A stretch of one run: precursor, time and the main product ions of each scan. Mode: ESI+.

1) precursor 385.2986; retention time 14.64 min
383.3970/0.08; 383.3112/1.00;
383.2515/0.06; 368.3710/0.04;
364.2853/0.05; 294.3131/0.15;
287.1703/0.05; 267.1560/0.05;
229.9168/0.05; 211.9353/0.04;
209.0207/0.05; 188.0134/0.05;
187.0166/0.04; 184.0239/0.12;
184.0017/0.06; 176.0017/0.07;
174.0075/0.05; 172.1165/0.07;
172.0061/0.06; 170.0125/0.13;
165.0442/0.04; 163.0211/0.05;
158.9931/0.06; 157.0171/0.04;
120.0836/0.06; 118.9838/0.06;
116.0517/0.12; 104.0541/0.06

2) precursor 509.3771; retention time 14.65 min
507.3216/0.42; 507.2569/0.11;
495.1433/0.09; 492.4988/0.09;
439.2253/0.09; 361.7953/0.11;
318.7917/0.12; 311.2902/0.10;
284.2850/0.10; 283.2611/0.69;
259.9692/0.08; 257.2623/0.09;
256.2618/1.00; 238.9335/0.08;
237.2080/0.08; 228.2289/0.12;
217.1049/0.08; 186.0388/0.08;
183.2035/0.08; 181.0637/0.09;
177.1252/0.09; 165.0152/0.10;
158.9702/0.11; 149.1369/0.09;
133.9953/0.08; 133.0812/0.12;
125.0992/0.10; 120.0800/0.09

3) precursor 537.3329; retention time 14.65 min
537.3394/1.00; 535.3564/0.03;
534.4156/0.01; 453.7881/0.01;
444.8041/0.01; 408.7903/0.03;
379.7803/0.01; 364.7923/0.02;
363.7914/0.06; 352.2143/0.01;
319.7899/0.01; 318.7979/0.02;
318.2372/0.02; 311.2932/0.13;
309.2791/0.01; 284.2931/0.07;
283.3109/0.02; 283.2757/0.03;
283.2469/0.01; 282.2679/0.03;
274.2807/0.01; 271.1485/0.01;
256.2602/0.22; 244.9485/0.01;
198.2439/0.01; 175.1246/0.01;
129.9891/0.02; 111.0226/0.01

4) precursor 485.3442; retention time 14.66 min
485.3434/1.00; 483.3700/0.07;
483.2524/0.05; 466.3598/0.03;
439.3462/0.03; 430.1282/0.02;
427.2409/0.02; 405.1873/0.02;
345.9600/0.02; 339.7235/0.02;
311.3143/0.03; 297.1076/0.02;
283.2675/0.05; 277.2117/0.04;
256.2593/0.04; 250.9944/0.02;
245.1051/0.02; 241.0841/0.03;
233.1016/0.02; 230.2241/0.02;
228.2270/0.06; 210.1025/0.02;
209.1095/0.02; 200.1955/0.04;
190.0459/0.02; 175.0642/0.03;
137.0825/0.02; 95.0862/0.03

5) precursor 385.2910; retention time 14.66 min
385.2926/1.00; 383.3716/0.03;
383.3211/0.15; 370.2401/0.02;
342.3657/0.02; 313.0985/0.02;
310.3440/0.02; 299.1879/0.02;
294.3260/0.03; 259.0828/0.02;
206.1275/0.02; 199.0045/0.02;
196.0558/0.02; 188.0175/0.02;
187.9900/0.02; 186.1555/0.02;
186.0226/0.02; 185.0102/0.02;
184.0194/0.02; 178.1700/0.02;
177.0004/0.02; 175.0602/0.02;
165.0907/0.02; 163.0007/0.03;
162.0839/0.02; 122.0637/0.02;
116.0586/0.05; 109.1019/0.03

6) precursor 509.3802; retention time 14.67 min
509.3770/1.00; 507.3241/0.15;
493.5062/0.03; 408.1911/0.03;
390.2220/0.03; 345.1589/0.03;
339.2653/0.03; 311.2969/0.07;
300.9650/0.03; 289.1678/0.03;
284.2721/0.05; 284.1109/0.03;
283.2614/0.24; 279.2143/0.03;
274.2781/0.06; 265.9543/0.04;
256.2666/0.30; 254.2893/0.03;
247.2369/0.03; 241.8409/0.03;
228.2280/0.07; 198.0574/0.03;
175.0964/0.03; 170.2064/0.03;
170.0078/0.03; 133.0836/0.05;
118.9731/0.03; 116.0537/0.03

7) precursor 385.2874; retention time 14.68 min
385.2920/1.00; 383.3088/0.11;
298.2926/0.02; 298.0562/0.02;
294.3172/0.03; 263.0566/0.02;
224.0024/0.02; 214.0753/0.02;
208.0267/0.02; 201.9343/0.02;
198.0400/0.03; 190.0098/0.02;
188.0263/0.02; 186.0525/0.03;
184.8991/0.02; 184.0513/0.02;
184.0240/0.02; 184.0044/0.02;
175.9954/0.02; 174.0079/0.02;
172.1114/0.02; 160.9900/0.02;
159.0040/0.02; 148.0039/0.02;
128.1418/0.02; 121.1015/0.02;
116.0576/0.04; 104.0580/0.02

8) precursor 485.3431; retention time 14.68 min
485.3465/1.00; 483.3701/0.15;
483.2510/0.06; 465.3864/0.03;
421.3274/0.04; 377.3090/0.03;
370.1842/0.02; 356.1607/0.03;
308.0353/0.02; 306.2374/0.03;
294.9942/0.03; 283.2496/0.09;
270.9753/0.03; 259.9636/0.03;
256.2622/0.03; 242.9940/0.02;
233.2470/0.02; 233.1889/0.04;
228.2360/0.03; 218.0517/0.03;
212.0532/0.03; 189.0948/0.04;
184.9990/0.03; 183.8914/0.02;
173.0062/0.03; 165.0946/0.03;
142.9338/0.02; 133.1051/0.03

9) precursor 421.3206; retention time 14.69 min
419.4191/0.08; 419.2808/1.00;
408.3885/0.09; 375.2857/0.08;
370.2275/0.09; 365.2280/0.09;
353.2182/0.08; 335.1527/0.09;
326.0426/0.08; 317.1687/0.10;
276.2076/0.12; 247.0426/0.10;
240.8882/0.09; 240.2285/0.15;
233.7918/0.10; 230.2785/0.09;
215.0060/0.10; 181.0176/0.08;
172.1231/0.09; 167.0371/0.09;
158.1280/0.11; 149.0234/0.15;
135.0766/0.11; 133.0883/0.10;
127.1085/0.11; 119.0859/0.26;
118.9793/0.09; 116.9920/0.08

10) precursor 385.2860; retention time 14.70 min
385.2894/1.00; 383.3128/0.15;
369.2253/0.01; 318.2597/0.01;
316.2442/0.02; 300.9950/0.01;
294.3320/0.02; 294.2970/0.02;
291.3018/0.01; 283.2577/0.02;
201.9439/0.03; 200.0134/0.02;
198.0458/0.02; 190.0099/0.01;
187.0586/0.02; 184.9955/0.01;
184.0024/0.02; 179.0427/0.01;
176.1445/0.01; 174.0070/0.03;
172.0429/0.01; 170.0022/0.01;
167.0169/0.01; 158.0056/0.02;
119.0589/0.01; 116.0542/0.01;
107.1016/0.01; 104.0537/0.02

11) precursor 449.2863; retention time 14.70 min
449.2895/1.00; 447.7688/0.01;
447.3459/0.03; 447.2856/0.02;
435.3606/0.01; 411.2636/0.01;
407.2903/0.01; 406.2633/0.02;
388.8413/0.02; 383.0461/0.01;
378.6604/0.01; 361.7073/0.01;
357.2658/0.01; 341.9799/0.01;
337.2373/0.02; 331.0077/0.01;
326.9918/0.01; 302.2358/0.01;
285.2026/0.01; 268.0920/0.01;
239.1419/0.01; 177.1122/0.01;
147.0057/0.01; 136.0955/0.01;
133.0843/0.02; 125.1258/0.01;
123.1136/0.01; 107.0721/0.01

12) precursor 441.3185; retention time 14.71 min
441.3205/1.00; 439.5292/0.03;
439.4751/0.10; 439.3619/0.03;
439.3234/0.03; 439.2471/0.03;
439.1956/0.03; 438.4590/0.04;
376.1942/0.03; 354.2590/0.03;
352.1817/0.03; 329.1438/0.03;
320.8251/0.03; 315.1062/0.03;
313.1335/0.03; 307.2951/0.03;
285.2367/0.02; 282.2801/0.02;
245.1489/0.03; 244.0763/0.03;
235.8997/0.03; 232.9734/0.03;
219.1753/0.03; 197.0725/0.03;
186.0207/0.02; 185.1240/0.02;
181.0882/0.02; 174.1338/0.03

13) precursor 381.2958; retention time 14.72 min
381.2910/1.00; 353.1966/0.15;
349.1770/0.16; 332.7824/0.13;
298.1617/0.13; 244.2710/0.15;
243.1075/0.12; 238.0737/0.15;
232.0973/0.12; 223.1262/0.12;
207.0504/0.17; 203.0627/0.17;
188.0218/0.19; 184.8894/0.19;
184.0217/0.23; 182.0351/0.16;
175.0100/0.16; 174.1240/0.15;
174.0006/0.16; 173.0325/0.14;
165.0128/0.14; 159.9968/0.21;
157.0794/0.16; 147.9848/0.15;
140.9654/0.12; 118.9750/0.11;
107.9688/0.12; 100.0769/0.21

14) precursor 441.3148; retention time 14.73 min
439.4971/0.47; 439.4638/1.00;
439.3439/0.36; 439.3067/0.24;
439.2005/0.46; 338.2462/0.21;
336.2599/0.22; 329.1291/0.31;
285.3005/0.24; 266.0652/0.23;
245.2577/0.21; 241.0497/0.21;
233.1867/0.21; 216.0503/0.25;
214.2183/0.48; 204.0835/0.21;
198.0403/0.23; 186.1847/0.31;
183.1534/0.22; 181.0798/0.41;
174.0086/0.36; 161.0445/0.23;
151.1053/0.22; 132.0713/0.21;
129.0518/0.21; 127.1189/0.22;
121.0663/0.20; 116.0715/0.23

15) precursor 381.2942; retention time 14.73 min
381.2934/1.00; 379.2708/0.09;
354.2018/0.10; 353.2270/0.10;
341.0687/0.11; 333.1911/0.08;
286.9315/0.11; 248.9076/0.09;
235.1740/0.10; 235.0868/0.11;
227.9666/0.09; 225.0943/0.09;
219.1678/0.09; 213.0186/0.09;
207.9885/0.08; 198.9907/0.09;
194.1643/0.09; 187.0358/0.10;
184.0000/0.15; 173.1251/0.09;
172.0065/0.11; 158.9582/0.08;
155.9980/0.13; 155.0685/0.10;
151.0091/0.11; 148.0299/0.12;
133.0828/0.27; 131.0090/0.17

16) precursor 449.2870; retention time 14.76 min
449.2859/1.00; 447.3530/0.02;
447.3143/0.01; 447.2714/0.02;
447.1797/0.01; 439.8502/0.01;
435.3880/0.01; 429.1503/0.01;
406.2510/0.01; 382.3116/0.01;
381.2974/0.02; 374.3337/0.01;
371.1092/0.01; 347.3564/0.01;
328.8813/0.01; 303.2348/0.01;
294.9225/0.01; 282.1491/0.01;
275.2039/0.01; 222.2214/0.01;
218.0767/0.01; 170.1170/0.01;
167.9979/0.01; 155.1033/0.01;
141.0925/0.01; 133.0870/0.01;
129.9903/0.01; 128.9563/0.01

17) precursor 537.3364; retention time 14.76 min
537.3376/0.98; 311.2943/0.78;
284.2948/0.27; 283.2627/0.24;
274.2711/0.06; 257.2647/0.06;
256.2633/1.00

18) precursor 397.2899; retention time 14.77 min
397.2957/1.00; 363.2810/0.15;
361.2855/0.16; 352.3858/0.16;
345.2130/0.17; 317.2334/0.17;
311.2900/0.23; 296.3420/0.16;
296.2971/0.25; 284.1040/0.19;
280.1342/0.15; 273.2604/0.15;
268.1955/0.15; 230.9444/0.16;
230.2688/0.15; 202.8903/0.15;
201.0302/0.15; 199.0002/0.19;
185.0163/0.16; 184.9835/0.26;
180.9851/0.19; 156.9880/0.19;
154.9981/0.22; 130.0350/0.14;
127.1043/0.17; 126.9688/0.26;
125.0243/0.16; 119.0866/0.19

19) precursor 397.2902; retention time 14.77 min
397.2905/1.00; 359.3454/0.10;
353.3418/0.10; 351.2929/0.09;
332.1917/0.11; 324.3374/0.12;
311.2881/0.19; 266.1001/0.09;
195.0711/0.12; 191.0010/0.12;
186.9825/0.12; 176.9138/0.09;
173.0103/0.10; 171.0046/0.16;
160.9937/0.10; 159.0365/0.09;
152.9922/0.08; 151.0202/0.08;
147.0889/0.08; 146.1518/0.08;
142.1587/0.09; 130.0821/0.09;
128.9536/0.11; 121.0653/0.15;
120.0809/0.12; 116.9712/0.10;
116.1173/0.09; 107.0889/0.08

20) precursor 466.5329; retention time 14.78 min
466.5378/1.00; 464.3159/0.17;
464.2492/0.05; 451.3482/0.05;
343.1462/0.05; 330.2084/0.05;
318.2409/0.04; 296.9976/0.04;
279.8964/0.04; 260.1138/0.04;
247.1000/0.05; 216.0889/0.06;
213.8841/0.04; 205.0665/0.04;
196.9588/0.05; 191.9134/0.04;
185.1201/0.07; 184.0233/0.05;
179.9687/0.04; 177.1178/0.05;
160.9883/0.05; 157.0600/0.04;
156.0745/0.05; 154.0570/0.06;
145.0757/0.05; 133.0842/0.10;
131.0814/0.05; 118.0590/0.05

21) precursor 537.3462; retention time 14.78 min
408.7806/0.05; 312.3044/0.06;
311.2946/0.80; 284.2955/0.34;
283.2622/0.35; 274.2747/0.07;
257.2742/0.04; 256.2626/1.00;
198.2160/0.05; 102.0896/0.04

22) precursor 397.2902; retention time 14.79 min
397.2916/1.00; 377.2974/0.08;
367.3484/0.10; 332.3074/0.09;
311.2888/0.15; 309.2928/0.11;
297.2883/0.09; 287.1177/0.14;
287.0847/0.09; 257.9695/0.09;
243.0705/0.08; 226.9566/0.14;
218.0644/0.08; 217.2083/0.10;
208.0917/0.08; 199.0966/0.10;
177.0004/0.09; 174.9866/0.12;
173.0020/0.09; 172.1191/0.11;
161.0991/0.10; 140.0671/0.09;
139.9978/0.12; 121.0690/0.18;
119.0834/0.15; 117.0553/0.09;
114.1359/0.09; 97.9738/0.10

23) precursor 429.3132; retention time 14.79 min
429.3183/1.00; 427.4027/0.02;
427.3494/0.05; 427.2810/0.01;
427.2407/0.03; 389.2946/0.01;
315.1145/0.01; 312.3051/0.01;
311.2895/0.10; 301.1370/0.02;
203.1260/0.02; 199.1699/0.02;
189.0212/0.03; 185.1179/0.02;
167.1263/0.01; 167.1014/0.01;
160.9951/0.01; 151.1594/0.01;
149.0946/0.01; 141.1314/0.01;
139.1104/0.02; 128.1382/0.01;
127.1139/0.01; 122.1029/0.01;
121.1036/0.02; 111.0799/0.01;
109.0610/0.01; 97.0996/0.02

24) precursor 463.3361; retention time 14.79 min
463.3335/1.00; 461.4017/0.05;
461.3038/0.43; 423.3340/0.06;
420.8811/0.06; 403.7738/0.06;
353.1696/0.05; 352.2182/0.10;
351.2085/0.14; 333.2170/0.05;
318.2490/0.05; 296.3615/0.05;
285.0511/0.05; 281.1870/0.07;
275.0367/0.06; 255.1087/0.05;
250.9960/0.05; 232.0965/0.07;
225.9434/0.06; 223.0520/0.05;
219.1249/0.05; 217.8573/0.05;
217.0843/0.06; 175.1356/0.05;
163.1464/0.05; 161.1418/0.05;
140.9972/0.05; 133.0842/0.06

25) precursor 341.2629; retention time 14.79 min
341.2646/1.00; 298.3153/0.23;
275.0516/0.11; 266.1156/0.13;
256.2307/0.11; 241.8665/0.10;
240.2301/0.12; 236.0876/0.10;
232.0966/0.09; 221.8754/0.09;
199.9391/0.12; 199.0143/0.09;
197.0941/0.12; 187.1293/0.09;
174.1490/0.11; 174.1232/0.12;
170.1318/0.10; 159.1223/0.18;
157.0737/0.14; 136.9748/0.10;
136.1268/0.10; 135.1136/0.15;
119.9901/0.10; 111.0984/0.09;
99.0829/0.10; 97.1016/0.10;
97.0620/0.10; 95.0840/0.18

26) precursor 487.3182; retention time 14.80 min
485.4423/0.29; 485.3802/1.00;
485.2547/0.16; 449.3540/0.31;
443.3013/0.08; 302.2586/0.12;
297.7459/0.08; 285.2914/0.11;
284.3059/0.10; 279.9950/0.09;
257.2601/0.09; 233.1837/0.17;
230.0808/0.07; 224.1229/0.08;
218.8632/0.08; 218.0738/0.09;
215.0669/0.09; 210.1799/0.08;
210.1353/0.12; 210.1080/0.24;
206.0312/0.11; 199.1060/0.08;
184.8944/0.11; 177.1064/0.11;
147.0797/0.13; 142.9870/0.09;
121.0603/0.08; 112.0498/0.08

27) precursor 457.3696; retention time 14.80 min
455.3929/0.24; 455.3254/1.00;
455.2627/0.17; 440.3778/0.32;
334.1616/0.17; 332.1147/0.15;
331.1125/0.28; 320.2459/0.24;
313.1628/0.22; 281.1102/0.16;
275.1150/0.18; 255.9553/0.17;
227.2075/0.15; 201.1987/0.16;
198.9446/0.15; 196.9764/0.16;
195.1263/0.15; 185.1087/0.24;
184.9765/0.16; 184.8844/0.28;
184.0273/0.19; 182.0386/0.17;
170.9576/0.18; 170.0389/0.17;
127.1168/0.31; 120.9890/0.15;
118.9746/0.84; 109.1002/0.56

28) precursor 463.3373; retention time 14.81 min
461.3173/1.00; 445.4202/0.15;
422.3038/0.14; 415.2575/0.16;
352.2079/0.17; 351.2204/0.20;
343.1681/0.23; 338.2242/0.20;
337.2962/0.16; 337.2271/0.35;
319.0443/0.16; 295.0909/0.16;
290.2492/0.17; 271.1561/0.14;
245.0967/0.14; 226.2623/0.15;
225.0406/0.14; 214.2742/0.14;
176.0866/0.16; 175.0040/0.26;
172.9706/0.15; 149.1378/0.14;
139.0403/0.15; 127.1299/0.19;
125.1385/0.17; 125.0944/0.14;
104.9885/0.14; 97.1068/0.16

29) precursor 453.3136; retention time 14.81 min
451.3411/0.55; 451.2932/1.00;
450.3485/0.13; 388.2433/0.14;
355.1851/0.11; 318.2249/0.15;
315.2761/0.13; 307.2355/0.12;
283.2643/0.14; 268.2638/0.13;
262.0614/0.15; 242.8654/0.14;
228.9271/0.14; 228.2555/0.13;
219.0852/0.12; 216.0034/0.11;
213.0641/0.11; 200.0340/0.12;
190.0555/0.15; 188.0379/0.12;
176.1380/0.12; 158.0107/0.11;
155.1205/0.14; 149.0208/0.17;
133.0817/0.14; 118.9689/0.28;
115.0914/0.14; 97.1025/0.18

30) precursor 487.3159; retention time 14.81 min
487.3203/1.00; 485.3798/0.48;
485.3280/0.11; 485.2976/0.09;
485.2260/0.09; 485.1021/0.07;
471.3547/0.05; 471.3227/0.13;
449.3486/0.27; 439.2171/0.05;
359.2130/0.24; 350.8037/0.05;
321.2629/0.05; 318.2485/0.07;
303.2457/0.05; 302.2373/0.07;
300.2269/0.05; 277.2146/0.10;
233.1942/0.05; 226.9523/0.05;
217.0579/0.06; 216.9268/0.07;
210.1293/0.07; 210.1029/0.05;
165.0861/0.15; 158.9669/0.05;
133.0832/0.06; 118.9877/0.05

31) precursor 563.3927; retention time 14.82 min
563.3901/0.64; 561.3944/1.00;
282.2756/0.07

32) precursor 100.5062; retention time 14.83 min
98.9646/0.73; 97.9996/1.00

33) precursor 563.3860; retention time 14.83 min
563.3909/0.53; 561.3932/1.00

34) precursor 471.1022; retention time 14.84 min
471.1034/0.06; 173.1186/0.09;
172.1147/1.00; 128.1423/0.07;
116.0526/0.59

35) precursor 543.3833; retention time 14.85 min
543.3847/0.66; 541.5341/0.77;
541.4168/0.06; 540.5833/0.12;
540.5281/0.40; 313.2950/0.12;
312.3000/0.56; 311.2923/0.55;
285.2977/0.17; 284.2961/0.38;
283.2587/0.35; 275.2819/0.05;
274.2725/0.15; 257.2650/0.58;
256.2638/1.00; 129.9839/0.04;
102.0889/0.07

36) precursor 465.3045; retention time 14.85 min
463.3278/1.00; 463.3029/0.94;
451.3681/0.11; 425.2145/0.06;
416.2497/0.08; 378.2460/0.11;
351.8430/0.06; 342.3041/0.06;
338.2396/0.06; 316.7270/0.06;
314.9310/0.06; 313.2823/0.08;
307.1793/0.08; 284.9294/0.07;
257.2484/0.07; 220.1700/0.12;
213.2216/0.12; 188.0311/0.06;
186.0501/0.07; 175.1154/0.06;
170.1252/0.07; 156.1353/0.10;
156.1077/0.06; 149.0181/0.06;
140.0657/0.06; 133.0901/0.07;
97.0966/0.06; 95.0831/0.08

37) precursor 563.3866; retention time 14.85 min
561.3971/1.00; 282.3116/0.05

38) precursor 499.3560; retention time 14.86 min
499.3584/1.00; 497.5066/0.04;
497.3913/0.04; 497.2375/0.03;
441.3652/0.04; 428.3233/0.03;
421.3189/0.04; 416.0774/0.03;
381.3011/0.03; 375.2333/0.03;
324.3226/0.03; 311.3054/0.04;
297.8197/0.03; 226.9467/0.08;
212.2496/0.03; 194.9869/0.03;
193.0034/0.03; 191.1437/0.03;
189.0974/0.03; 184.8886/0.09;
170.1215/0.03; 167.9939/0.03;
158.9601/0.03; 157.0014/0.03;
156.9756/0.03; 152.0730/0.03;
145.1249/0.03; 140.9014/0.04

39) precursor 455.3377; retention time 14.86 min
455.3358/1.00; 453.3529/0.09;
439.3395/0.04; 430.0711/0.04;
397.3239/0.04; 396.3270/0.05;
345.1463/0.05; 331.1152/0.06;
320.2629/0.09; 319.2388/0.04;
319.0544/0.04; 318.2408/0.07;
291.8193/0.04; 285.0059/0.06;
283.2660/0.06; 246.8140/0.04;
246.0290/0.04; 244.8387/0.04;
236.9202/0.04; 224.0120/0.04;
200.0308/0.04; 185.0272/0.04;
177.1084/0.04; 156.0992/0.04;
149.0320/0.04; 127.1147/0.04;
118.9689/0.36; 97.1128/0.04

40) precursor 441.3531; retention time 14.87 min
441.3517/1.00; 439.5027/0.12;
439.4658/0.15; 439.3460/0.07;
439.2599/0.05; 439.2188/0.07;
331.1064/0.04; 329.0989/0.06;
311.2903/0.04; 247.0954/0.04;
214.0257/0.03; 203.0524/0.04;
189.0154/0.08; 188.0403/0.04;
186.1872/0.04; 185.1167/0.04;
183.0980/0.05; 181.0856/0.05;
172.1133/0.04; 170.0118/0.04;
158.0104/0.06; 149.1246/0.04;
139.1102/0.03; 129.9884/0.04;
121.1013/0.06; 121.0761/0.03;
116.0482/0.05; 97.1257/0.04

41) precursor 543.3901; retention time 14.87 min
543.3902/0.58; 541.5365/1.00;
541.3824/0.05; 540.5366/0.35;
313.2994/0.09; 312.2970/0.52;
311.2940/0.69; 286.3029/0.06;
285.2979/0.37; 284.2937/0.48;
284.2634/0.16; 283.2628/0.33;
274.2741/0.08; 258.2671/0.07;
257.2652/0.66; 256.2624/0.98;
247.0431/0.04; 109.1017/0.04

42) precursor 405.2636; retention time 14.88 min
405.2582/1.00; 403.2908/0.03;
403.2550/0.03; 390.2131/0.02;
336.2588/0.02; 331.1786/0.02;
329.2035/0.03; 308.2524/0.02;
293.1374/0.04; 284.2612/0.03;
262.7934/0.02; 206.8764/0.02;
197.1038/0.02; 196.1124/0.14;
184.8846/0.05; 182.0449/0.02;
171.0919/0.02; 165.0081/0.02;
157.0752/0.02; 155.0716/0.02;
149.0213/0.04; 142.0559/0.02;
129.0530/0.02; 128.9216/0.02;
120.0879/0.02; 119.0890/0.06;
98.0356/0.02; 97.1008/0.02

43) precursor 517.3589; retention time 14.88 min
515.3896/0.35; 515.3481/0.08;
515.2646/0.07; 459.0944/0.10;
423.2506/0.07; 379.2916/0.16;
348.2517/0.11; 347.2467/1.00;
345.1127/0.12; 343.8505/0.09;
318.2446/0.16; 314.8856/0.08;
309.0506/0.07; 292.1769/0.07;
271.1576/0.07; 259.1236/0.07;
244.9705/0.08; 194.1342/0.09;
190.9840/0.09; 189.0109/0.08;
174.1320/0.11; 163.0733/0.07;
130.0066/0.08; 128.9524/0.10;
118.0485/0.07; 112.0915/0.09;
100.0735/0.07; 95.0489/0.08

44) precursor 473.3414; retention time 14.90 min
473.3444/1.00; 471.3765/0.04;
286.0395/0.02; 173.1191/0.05;
172.1146/0.45; 128.1443/0.03;
118.0496/0.02; 117.0558/0.03;
116.0520/0.35

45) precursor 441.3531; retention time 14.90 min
441.3548/1.00; 439.5211/0.04;
439.4727/0.08; 439.3546/0.03;
439.3128/0.03; 439.2117/0.07;
435.6673/0.02; 370.2303/0.04;
332.2066/0.03; 331.1131/0.03;
329.1288/0.03; 321.1396/0.02;
311.2974/0.05; 219.1720/0.07;
218.0695/0.03; 213.1324/0.02;
210.0501/0.03; 209.1524/0.02;
203.1218/0.04; 200.0205/0.03;
187.2010/0.04; 186.0466/0.02;
183.0983/0.06; 172.1122/0.03;
156.1297/0.03; 153.0435/0.03;
121.0627/0.04; 115.0701/0.02

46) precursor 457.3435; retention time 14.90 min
457.3500/1.00; 455.5077/0.01;
455.3404/0.10; 439.1579/0.01;
395.3534/0.01; 375.3157/0.01;
373.1051/0.01; 353.2830/0.01;
323.2802/0.01; 320.2585/0.02;
319.2437/0.02; 311.8683/0.01;
303.9903/0.01; 258.2621/0.02;
251.9100/0.01; 232.9767/0.01;
232.1937/0.01; 206.0282/0.01;
192.1007/0.01; 184.8876/0.03;
184.0307/0.01; 183.0439/0.01;
174.1360/0.01; 167.0385/0.01;
147.0811/0.01; 129.9818/0.01;
118.9701/0.05; 104.9884/0.01

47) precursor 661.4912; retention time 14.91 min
661.4860/1.00; 659.4810/0.06;
659.4474/0.04; 659.3947/0.03;
659.2661/0.02; 658.8268/0.03;
658.7684/0.09; 658.4537/0.08;
448.2918/0.02; 389.2469/0.02;
388.2466/0.02; 380.3106/0.02;
359.2526/0.02; 347.2117/0.02;
318.2258/0.02; 311.2833/0.02;
282.9918/0.02; 280.1744/0.02;
277.1643/0.01; 209.1398/0.02;
191.1443/0.02; 175.1330/0.02;
165.0869/0.02; 133.0898/0.02;
117.0903/0.02; 115.0756/0.03;
101.1096/0.02; 99.0809/0.06

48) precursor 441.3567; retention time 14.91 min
441.3570/1.00; 439.4674/0.06;
439.3648/0.02; 439.3362/0.03;
439.3056/0.02; 439.2113/0.02;
432.8157/0.02; 384.3101/0.02;
380.2139/0.02; 375.2604/0.02;
355.1923/0.02; 317.1422/0.02;
315.1253/0.02; 285.0243/0.03;
241.0726/0.02; 215.0843/0.02;
209.1371/0.02; 198.0365/0.02;
197.1036/0.02; 186.0436/0.02;
184.8890/0.04; 178.0551/0.02;
172.9907/0.02; 172.1142/0.03;
167.1382/0.02; 161.0134/0.02;
142.1049/0.02; 116.0512/0.02

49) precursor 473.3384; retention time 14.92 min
471.3606/0.12; 471.3164/0.05;
471.1013/0.06; 302.2502/0.05;
174.1263/0.04; 174.1108/0.06;
173.1188/0.19; 172.1153/1.00;
128.1425/0.06; 118.0490/0.05;
117.0564/0.08; 116.0525/0.63

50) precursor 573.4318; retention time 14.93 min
573.4316/1.00; 571.6902/0.01;
571.4755/0.01; 571.4102/0.05;
571.3578/0.01; 571.2914/0.01;
570.4093/0.01; 554.4033/0.01;
554.3552/0.01; 513.3916/0.01;
377.0062/0.01; 341.2138/0.01;
337.0986/0.01; 335.1902/0.01;
322.9610/0.01; 282.2548/0.01;
278.2635/0.01; 277.2150/0.01;
233.1970/0.01; 231.1680/0.01;
217.1214/0.01; 206.0958/0.01;
193.0441/0.01; 189.0289/0.01;
174.1487/0.01; 133.0868/0.02;
129.9890/0.01; 117.0877/0.01

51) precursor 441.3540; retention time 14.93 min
441.3556/1.00; 439.4939/0.04;
439.3396/0.07; 439.2248/0.02;
439.1747/0.02; 424.4436/0.02;
421.3149/0.02; 347.0993/0.02;
341.1643/0.02; 332.1347/0.02;
327.3070/0.02; 301.1341/0.02;
295.2751/0.02; 275.0763/0.02;
255.1261/0.02; 243.1249/0.02;
234.0904/0.02; 233.1443/0.02;
225.1297/0.02; 185.1161/0.02;
181.0110/0.02; 165.0999/0.03;
141.1287/0.02; 140.1410/0.02;
129.9864/0.04; 125.0971/0.02;
123.1175/0.02; 121.0604/0.02

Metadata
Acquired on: compact
Method: LC-MS/MS, Bruker compact
Run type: blank
Data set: 20200304 WT laeA P.solitum extracts
Repository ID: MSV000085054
